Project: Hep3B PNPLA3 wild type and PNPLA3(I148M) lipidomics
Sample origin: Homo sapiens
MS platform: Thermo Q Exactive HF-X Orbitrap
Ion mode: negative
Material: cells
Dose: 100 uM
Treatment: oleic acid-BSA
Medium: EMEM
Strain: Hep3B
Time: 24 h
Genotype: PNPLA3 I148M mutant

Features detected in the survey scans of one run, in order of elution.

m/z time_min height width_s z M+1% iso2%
794.4126 15.19 5.3e4 5 - - -
436.9490 15.19 5.1e4 9 - - -
513.4515 15.19 5.0e4 17 - - -
220.1465 15.19 4.9e4 13 - - -
543.4995 15.19 4.8e4 9 - - -
795.4122 15.19 4.7e4 6 - - -
468.8966 15.19 4.6e4 15 - - -
367.9066 15.19 4.6e4 16 - - -
665.8427 15.19 4.5e4 4 - - -
396.8910 15.19 4.4e4 7 - - -
576.8637 15.19 4.4e4 12 - - -
791.4129 15.19 4.3e4 4 - - -
228.9055 15.21 2.4e5 37 - - -
1084.7125 15.21 1.4e5 5 1 67 -
499.4353 15.21 1.4e5 15 1 49 -
294.1792 15.21 1.3e5 13 - - -
221.1544 15.21 1.2e5 13 - - -
582.5298 15.21 1.0e5 9 - - -
582.8808 15.21 9.4e4 11 - - -
864.5752 15.21 8.1e4 8 - - -
872.5647 15.21 7.1e4 56 - - -
733.5240 15.21 5.8e4 6 - - -
243.1600 15.21 5.4e4 15 - - -
1310.0736 15.21 5.3e4 4 - - -
402.9845 15.21 4.9e4 9 - - -
567.5361 15.21 4.3e4 15 - - -
303.9135 15.21 4.1e4 12 - - -
527.4669 15.22 1.8e5 15 1 44 -
520.9101 15.22 1.7e5 12 - - -
970.7198 15.22 1.1e5 8 1 80 -
583.5306 15.22 7.4e4 8 1 34 -
269.2123 15.22 6.7e4 14 - - -
485.4199 15.22 6.1e4 13 - - -
588.8980 15.22 6.0e4 11 - - -
348.9541 15.22 5.5e4 25 - - -
1395.8706 15.22 5.1e4 5 - - -
650.8689 15.22 4.2e4 5 - - -
457.3885 15.22 4.0e4 16 - - -
329.0326 15.23 2.5e5 42 - - -
596.5625 15.23 1.9e5 6 1 42 -
555.4986 15.23 1.1e5 17 - - -
1208.7891 15.23 4.9e4 7 - - -
541.4832 15.23 4.8e4 13 - - -
1068.6877 15.25 1.4e5 7 1 79 33
865.5781 15.25 4.1e4 5 - - -
777.5318 15.26 7.2e4 6 - - -
890.5883 15.26 5.8e4 18 - - -
796.5486 15.26 5.5e4 8 - - -
664.5501 15.28 5.5e4 4 - - -
1032.7212 15.29 2.4e5 6 1 66 32
938.6558 15.29 1.5e5 5 1 58 12
824.6631 15.29 1.4e5 6 1 60 -
768.5972 15.29 6.2e4 6 - - -
873.6389 15.29 4.4e4 16 - - -
869.6784 15.31 1.3e5 16 - - -
1187.7512 15.31 9.3e4 14 1 70 25
757.6222 15.31 4.3e4 17 - - -
762.6017 15.32 2.1e5 40 - - -
1466.9097 15.34 2.9e5 6 1 87 33
820.5878 15.34 1.4e5 7 1 55 -
872.6370 15.34 8.6e4 24 - - -
224.8800 15.34 4.3e4 20 - - -
216.8793 15.35 5.9e4 21 - - -
1044.8573 15.35 4.6e4 22 - - -
430.0691 15.37 5.6e4 41 - - -
847.6265 15.39 1.8e5 28 - - -
218.8776 15.40 4.5e4 20 - - -
846.5642 15.42 1.1e5 7 1 41 -
1255.7715 15.42 6.5e4 6 1 82 46
944.7041 15.43 9.8e4 7 1 57 -
910.6547 15.43 8.6e4 26 - - -
1314.7523 15.43 4.7e4 6 1 77 -
846.6237 15.45 3.8e5 29 - - -
808.5870 15.45 2.7e5 7 1 55 21
840.6578 15.45 2.0e5 7 1 52 -
1246.7650 15.45 1.4e5 6 1 63 50
1058.6986 15.45 8.5e4 7 1 64 -
820.6076 15.45 8.4e4 13 - - -
908.6423 15.45 7.3e4 6 1 45 -
1132.7722 15.45 6.4e4 6 1 53 -
914.5510 15.45 5.1e4 7 1 42 -
844.5976 15.45 4.7e4 23 - - -
1369.8572 15.46 3.6e5 7 1 71 35
746.5916 15.46 3.2e5 4 1 48 17
681.5794 15.46 3.2e5 6 1 45 12
654.5602 15.46 2.9e5 8 - - -
618.5831 15.46 1.9e5 6 1 48 -
816.6123 15.46 1.5e5 26 - - -
763.6045 15.46 1.2e5 24 - - -
859.5864 15.46 1.1e5 33 1 44 -
220.8772 15.46 8.1e4 34 - - -
1437.8443 15.46 6.9e4 6 1 102 -
1331.8178 15.46 6.5e4 6 1 91 -
657.5637 15.46 5.3e4 8 - - -
1075.8849 15.46 4.8e4 13 - - -
812.5859 15.46 4.1e4 21 - - -
678.6044 15.48 3.2e5 6 1 50 13
221.8785 15.48 5.8e4 18 - - -
622.5783 15.49 3.1e5 6 1 41 13
690.5659 15.49 2.5e5 6 1 50 14
848.6213 15.49 1.2e5 10 1 58 -
300.0965 15.49 1.2e5 32 - - -
958.6284 15.49 9.1e4 6 1 53 31
666.5101 15.49 6.3e4 70 - - -
1183.7780 15.51 7.0e4 7 - - -
202.9284 15.51 4.5e4 29 - - -
359.0709 15.51 4.1e4 63 - - -
655.5635 15.52 2.6e5 9 1 46 -
271.0160 15.52 2.2e5 25 - - -
730.5765 15.52 9.7e4 8 1 44 -
821.6113 15.52 4.4e4 12 - - -
628.5445 15.54 2.6e5 6 1 41 31
592.5674 15.54 1.4e5 7 1 42 -
823.6063 15.54 7.9e4 10 - - -
752.5490 15.54 5.7e4 6 - - -
275.0764 15.54 4.5e4 22 - - -
241.9961 15.56 1.2e5 28 - - -
719.5876 15.56 6.2e4 24 - - -
783.6411 15.56 6.0e4 7 - - -
1192.7946 15.58 1.7e5 6 1 85 -
738.5851 15.58 4.6e4 8 - - -
911.6489 15.62 1.8e5 15 1 49 -
1154.7777 15.62 1.7e5 6 1 87 -
703.5897 15.62 6.4e4 10 - - -
202.9392 15.62 4.7e4 26 - - -
747.5680 15.62 4.6e4 5 - - -
769.6236 15.63 3.6e5 7 1 44 14
866.6288 15.63 1.3e5 15 1 70 -
871.6639 15.63 1.2e5 8 - - -
313.2385 15.63 7.5e4 17 - - -
227.0923 15.63 6.7e4 5 - - -
230.9314 15.63 5.1e4 23 - - -
773.6424 15.63 5.1e4 6 - - -
1337.2123 15.63 4.9e4 4 - - -
581.5269 15.65 1.5e5 25 - - -
673.4817 15.65 1.2e5 37 - - -
690.2662 15.65 8.6e4 6 - - -
685.3444 15.65 7.5e4 4 - - -
652.5886 15.66 3.5e5 5 1 33 -
764.6028 15.66 2.8e5 8 1 46 -
720.5775 15.66 1.9e5 6 1 62 -
776.6407 15.66 1.8e5 5 - - -
214.4822 15.66 1.7e5 5 - - -
990.6463 15.66 1.1e5 7 - - -
742.6325 15.66 8.1e4 42 - - -
581.1376 15.66 5.9e4 10 - - -
559.4400 15.66 5.2e4 5 - - -
696.6144 15.67 2.2e5 8 1 51 -
481.3321 15.67 2.1e5 16 - - -
1667.3484 15.67 8.8e4 4 1 94 -
810.6017 15.67 8.8e4 10 - - -
647.4663 15.67 7.6e4 23 - - -
302.8279 15.67 7.1e4 14 - - -
744.5980 15.67 5.9e4 20 - - -
409.3109 15.67 5.1e4 20 - - -
629.4429 15.67 4.7e4 69 - - -
329.2332 15.67 4.6e4 26 - - -
693.6519 15.69 3.1e5 9 1 51 -
792.6134 15.69 2.7e5 19 - - -
592.5676 15.69 2.2e5 6 1 42 -
850.4036 15.69 1.6e5 7 - - -
865.0417 15.69 1.5e5 9 - - -
678.5490 15.69 1.0e5 36 - - -
851.3936 15.69 9.1e4 5 - - -
1007.8980 15.69 7.7e4 28 1 88 -
699.4968 15.69 6.8e4 17 - - -
681.6134 15.69 6.8e4 8 - - -
622.5784 15.69 5.9e4 4 - - -
847.6480 15.70 3.4e5 12 - - -
777.6353 15.70 2.7e5 31 - - -
1055.6195 15.70 2.3e5 11 1 47 -
857.2097 15.70 1.5e5 7 1 63 -
1129.6251 15.70 1.3e5 18 - - -
796.5872 15.70 1.1e5 9 - - -
812.5850 15.70 9.6e4 3 - - -
702.5875 15.70 9.5e4 21 - - -
866.0600 15.70 7.7e4 11 - - -
1875.3164 15.70 6.0e4 7 - - -
727.5995 15.70 5.4e4 38 - - -
474.2860 15.70 4.7e4 8 - - -
987.6336 15.72 4.0e5 14 1 63 23
1095.8542 15.72 3.3e5 12 1 63 33
761.6394 15.72 2.0e5 11 1 44 -
971.6563 15.72 1.8e5 13 - - -
941.6383 15.72 1.7e5 15 1 83 -
1738.3378 15.72 1.5e5 9 1 100 84
1123.6083 15.72 1.1e5 20 1 82 -
1806.3264 15.72 9.6e4 9 1 110 -
829.5913 15.72 7.9e4 17 - - -
777.5484 15.72 7.8e4 36 - - -
297.2433 15.72 5.1e4 6 - - -
709.6463 15.73 3.0e5 25 1 53 -
874.6672 15.73 2.1e5 14 1 48 -
769.5714 15.73 1.8e5 45 - - -
859.1327 15.73 9.1e4 12 - - -
1191.5946 15.73 8.3e4 14 - - -
1039.6432 15.73 7.9e4 15 - - -
482.3357 15.73 6.6e4 18 - - -
214.6698 15.73 5.9e4 12 - - -
462.3223 15.73 5.8e4 20 - - -
